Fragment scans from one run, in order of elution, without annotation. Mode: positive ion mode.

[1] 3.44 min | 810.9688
	188.092=999
	608.229=426
	170.081=423
	138.054=262
	421.145=232
	168.065=170
	218.066=147
	204.087=140
	609.233=126
	405.150=115
	189.095=95
	423.160=89
	128.070=86
	126.054=55
	810.971=51
	186.076=44
	236.076=42

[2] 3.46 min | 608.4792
	188.092=999
	138.054=603
	170.081=463
	168.065=289
	421.145=175
	608.482=171
	218.066=167
	128.070=152
	204.087=118
	189.095=108
	126.054=106
	405.151=90
	236.078=67
	423.159=62
	146.080=57
	139.057=50
	186.076=46
	387.139=40

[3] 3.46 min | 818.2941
	188.092=999
	170.081=479
	138.054=440
	608.231=372
	168.065=286
	204.087=184
	218.067=171
	421.145=167
	128.070=127
	609.234=112
	405.151=107
	630.212=95
	619.222=92
	619.722=89
	189.095=87
	126.054=76
	236.076=71
	423.162=69
	139.058=58
	818.299=50
	387.141=46
	186.076=41
	443.130=41

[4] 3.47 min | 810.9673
	188.092=999
	608.229=425
	170.081=402
	138.054=236
	421.145=224
	168.066=184
	218.066=135
	204.087=120
	405.151=114
	609.233=111
	423.160=89
	189.095=88
	128.070=82
	126.054=57
	810.972=50
	236.076=41

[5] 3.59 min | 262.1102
	100.110=999
	183.092=794
	156.080=643
	201.066=431
	130.064=373
	155.061=355
	103.053=285
	105.067=271
	129.069=231
	132.042=228
	130.088=219
	120.080=209
	116.049=191
	128.058=188
	157.075=171
	145.076=169
	158.060=167
	178.061=164
	115.054=160
	173.068=157
	136.073=152
	154.066=150
	183.059=148
	116.067=136
	110.069=119
	103.020=117
	104.056=117
	185.100=114

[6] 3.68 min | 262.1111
	183.092=999
	130.065=768
	130.086=610
	102.089=488
	144.101=460
	103.054=420
	120.081=412
	156.082=412
	112.076=387
	129.070=339
	132.043=313
	177.013=310
	176.084=279
	128.051=271
	128.063=271
	126.091=245
	201.068=245
	157.078=243
	213.034=240
	175.087=234
	105.068=231
	116.070=217
	195.023=215
	169.076=212
	95.049=209
	144.080=200
	116.048=186
	155.059=183

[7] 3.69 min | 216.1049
	167.061=999
	140.050=658
	185.071=643
	168.065=164
	105.068=120
	141.051=94
	186.075=84
	113.037=55
	102.929=52
	195.056=51
	166.051=48
	155.062=45
	128.049=42
	115.053=41

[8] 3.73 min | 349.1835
	349.183=999
	114.090=753
	133.031=422
	104.999=187
	95.059=171
	221.096=167
	137.023=156
	211.119=130
	128.081=93
	150.057=85
	96.079=83
	146.059=76
	126.054=71
	333.148=66
	132.046=66
	158.058=60
	130.065=55
	211.087=53
	131.048=47
	115.019=47
	257.092=46
	347.140=44
	96.067=43
	160.075=43
	110.069=42
	115.092=40
	98.058=39
	112.086=37

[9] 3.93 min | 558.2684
	385.164=999
	403.175=740
	212.059=629
	230.070=598
	248.080=221
	386.168=152
	404.178=118
	297.149=78
	168.069=77
	272.080=67
	315.159=66
	166.054=56
	213.063=45
	231.073=45

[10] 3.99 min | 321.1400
	131.048=999
	148.075=594
	173.060=359
	228.098=340
	190.087=336
	98.070=296
	266.137=272
	107.048=271
	275.142=258
	115.097=235
	133.060=226
	171.043=172
	145.064=132
	197.104=120
	211.071=117
	113.070=94
	151.085=84
	149.078=77
	110.070=75
	138.065=74
	270.120=69
	128.106=68
	283.138=68
	287.145=68
	191.085=67
	174.061=66
	132.052=64
	248.124=61

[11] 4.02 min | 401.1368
	307.114=999
	157.043=500
	139.050=416
	128.106=297
	106.997=220
	241.065=215
	145.042=204
	131.973=196
	200.037=187
	182.027=176
	313.121=176
	183.036=169
	243.079=168
	173.038=165
	311.141=158
	329.152=151
	187.055=145
	156.101=136
	141.969=132
	142.085=130
	110.095=126
	178.036=122
	259.073=115
	309.127=107
	205.047=106
	124.074=102
	184.041=95
	132.098=91

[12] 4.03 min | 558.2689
	385.164=999
	403.175=751
	212.059=631
	230.070=582
	248.081=277
	386.167=167
	404.178=124
	297.148=94
	168.069=78
	315.159=74
	231.073=70
	166.053=65
	213.062=64
	184.064=60
	272.079=51

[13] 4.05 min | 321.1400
	131.048=999
	148.075=653
	107.048=477
	173.060=434
	190.086=381
	228.098=371
	98.070=341
	266.137=298
	275.142=242
	133.060=226
	115.097=208
	171.044=153
	211.071=153
	145.065=146
	270.120=109
	197.103=99
	132.052=97
	287.145=96
	248.124=80
	113.070=72
	155.092=71
	239.115=71
	123.091=65
	149.078=57
	151.086=55
	174.063=54
	191.087=51
	312.130=51

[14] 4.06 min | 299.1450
	165.103=999
	255.111=678
	237.086=591
	131.048=469
	107.047=410
	254.082=351
	190.087=342
	166.089=335
	230.069=322
	105.068=320
	257.249=320
	206.080=256
	120.080=245
	219.074=240
	283.107=227
	123.090=224
	98.070=213
	130.085=211
	173.061=206
	282.127=193
	297.091=193
	149.062=179
	191.082=177
	111.090=172
	128.106=168
	229.100=159
	270.116=159
	120.043=156

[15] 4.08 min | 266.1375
	120.080=999
	221.092=505
	175.087=360
	193.098=276
	131.973=196
	103.054=190
	141.968=157
	121.085=142
	130.065=126
	136.038=119
	222.096=119
	221.128=99
	165.102=82
	129.102=82
	176.090=82
	146.062=72
	182.044=69
	107.049=66
	167.064=66
	118.028=64
	118.044=61
	132.080=61
	177.100=60
	128.050=58
	163.089=57
	151.085=54
	124.039=52
	135.092=52

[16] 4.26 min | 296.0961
	175.005=999
	193.015=660
	185.001=622
	100.111=394
	138.995=331
	128.999=301
	198.022=237
	199.041=204
	127.991=188
	140.070=172
	120.080=167
	153.137=140
	146.060=134
	173.997=111
	110.988=102
	216.033=94
	130.006=86
	137.987=86
	196.095=85
	186.035=83
	152.107=79
	220.097=78
	113.004=70
	173.009=70
	128.081=66
	156.993=63
	110.070=63
	143.064=63

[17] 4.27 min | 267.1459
	221.092=999
	121.064=915
	229.102=673
	103.053=671
	175.087=621
	247.112=516
	185.075=337
	159.031=260
	265.122=241
	141.022=232
	193.096=214
	137.071=204
	203.085=188
	103.075=179
	124.049=179
	120.079=173
	144.044=172
	230.104=169
	101.016=162
	165.103=161
	163.054=156
	155.065=154
	130.064=150
	179.078=149
	199.054=149
	218.073=147
	248.117=142
	136.076=132

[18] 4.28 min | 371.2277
	181.043=999
	129.102=977
	146.025=859
	131.050=675
	120.080=630
	116.070=585
	163.038=585
	229.097=518
	105.034=472
	126.054=459
	132.050=419
	196.096=419
	119.049=414
	199.053=405
	228.079=396
	132.065=373
	159.012=373
	159.093=373
	130.064=364
	284.090=364
	227.112=347
	141.023=342
	114.091=338
	245.126=333
	146.060=320
	263.134=320
	109.074=315
	301.105=306

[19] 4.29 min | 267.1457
	121.064=999
	247.112=979
	229.101=934
	221.092=666
	124.050=575
	265.123=512
	119.048=312
	222.057=285
	103.054=280
	159.033=216
	105.069=209
	103.074=196
	120.079=174
	114.089=166
	128.105=160
	144.043=156
	230.105=145
	97.968=144
	131.048=143
	118.063=139
	200.062=133
	142.085=128
	177.022=125
	203.083=122
	141.023=121
	130.028=114
	121.022=112
	161.065=111

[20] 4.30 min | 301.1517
	175.005=999
	185.000=886
	121.028=733
	153.138=673
	193.017=578
	128.081=491
	152.107=427
	159.091=358
	140.070=330
	154.122=315
	182.050=280
	128.999=273
	138.995=271
	198.021=248
	196.097=241
	199.042=240
	105.068=234
	107.048=212
	169.133=190
	156.077=174
	114.054=171
	124.112=167
	119.048=165
	127.990=164
	173.996=163
	144.079=162
	112.086=159
	216.032=156

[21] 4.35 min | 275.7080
	114.090=999
	142.086=618
	213.160=259
	112.086=202
	100.111=168
	225.172=146
	185.165=68
	95.059=67
	115.093=55
	143.090=45

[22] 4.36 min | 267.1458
	114.090=999
	142.085=160
	119.049=157
	105.068=149
	97.968=147
	263.102=145
	124.050=141
	150.129=123
	229.101=115
	115.093=86
	118.065=76
	213.157=74
	159.034=63
	95.059=61
	245.129=54
	97.076=54
	176.055=52
	218.078=52
	107.059=51
	247.115=51
	137.070=49
	156.079=49
	98.071=48
	222.057=48
	130.065=47
	226.099=47
	265.125=46
	107.048=46

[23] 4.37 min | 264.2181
	262.098=999
	114.090=696
	217.076=507
	219.090=204
	183.091=178
	142.086=159
	119.048=135
	190.066=101
	218.083=95
	216.069=74
	129.070=68
	185.165=63
	120.080=62
	97.967=59
	213.159=59
	115.093=58
	156.080=56
	244.087=55
	128.061=46
	235.085=44
	118.062=43
	261.137=42
	130.063=40
	103.053=40

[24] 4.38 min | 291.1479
	119.048=999
	105.068=671
	100.110=668
	129.101=512
	177.066=430
	130.064=418
	201.104=397
	95.022=394
	107.048=310
	131.049=310
	120.080=289
	103.054=271
	168.034=262
	271.108=244
	158.063=238
	272.109=238
	133.064=235
	174.092=226
	96.077=214
	142.085=211
	142.065=202
	165.065=202
	165.101=199
	207.094=193
	115.054=190
	228.095=190
	121.077=184
	266.058=178

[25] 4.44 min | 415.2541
	133.085=999
	177.112=282
	130.085=176
	149.023=142
	147.113=139
	129.100=121
	128.107=121
	116.069=117
	134.089=100
	174.090=81
	170.116=72
	291.144=69
	186.078=64
	142.122=63
	162.077=61
	267.141=59
	342.185=58
	140.068=54
	131.047=49
	134.029=47
	228.099=47
	98.094=45
	222.008=45
	156.100=43
	112.086=41

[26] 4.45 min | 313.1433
	174.092=999
	133.062=679
	98.070=641
	129.069=564
	150.091=527
	157.064=412
	228.098=356
	211.072=307
	132.080=273
	128.061=237
	115.096=213
	113.070=193
	105.069=179
	120.079=168
	175.094=152
	96.043=150
	123.090=148
	110.070=133
	115.053=129
	165.065=119
	134.061=87
	155.092=86
	151.089=81
	183.076=78
	270.121=77
	107.048=77
	112.086=75
	131.048=75

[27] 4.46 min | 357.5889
	116.070=999
	169.076=736
	144.065=226
	215.081=153
	197.070=122
	117.073=120
	170.079=109
	129.102=107
	120.080=93
	229.156=86
	112.039=76
	130.065=69
	197.126=61
	158.094=61
	267.084=61
	181.098=56
	152.070=50
	171.090=50
	135.116=49
	222.002=47
	187.085=47
	138.091=46
	143.049=43
	125.082=41
	111.056=40
	136.075=40

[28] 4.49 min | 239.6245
	105.068=999
	100.111=730
	95.059=334
	137.023=191
	128.107=133
	120.079=109
	106.072=99
	101.114=90
	103.053=89
	138.090=69
	114.100=57
	122.094=47

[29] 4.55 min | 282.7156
	128.106=999
	100.111=974
	114.091=519
	156.101=432
	142.085=391
	112.086=340
	227.175=239
	225.172=202
	221.093=201
	120.080=180
	95.059=91
	213.160=91
	185.165=75
	129.108=72
	101.114=69
	193.096=47
	282.714=47
	220.089=45
	157.104=41
	100.075=40

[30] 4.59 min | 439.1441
	230.079=999
	231.170=281
	231.082=129
	132.101=59
	439.144=43

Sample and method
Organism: Photorhabdus or Xenorhabdus
Acquired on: impact
Preparation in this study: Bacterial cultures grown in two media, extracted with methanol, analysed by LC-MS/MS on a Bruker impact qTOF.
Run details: extract: methanol; material: bacterial culture extract; method: Bruker impact qTOF LC-MS/MS
Dataset: PhotoXeno Thai screen
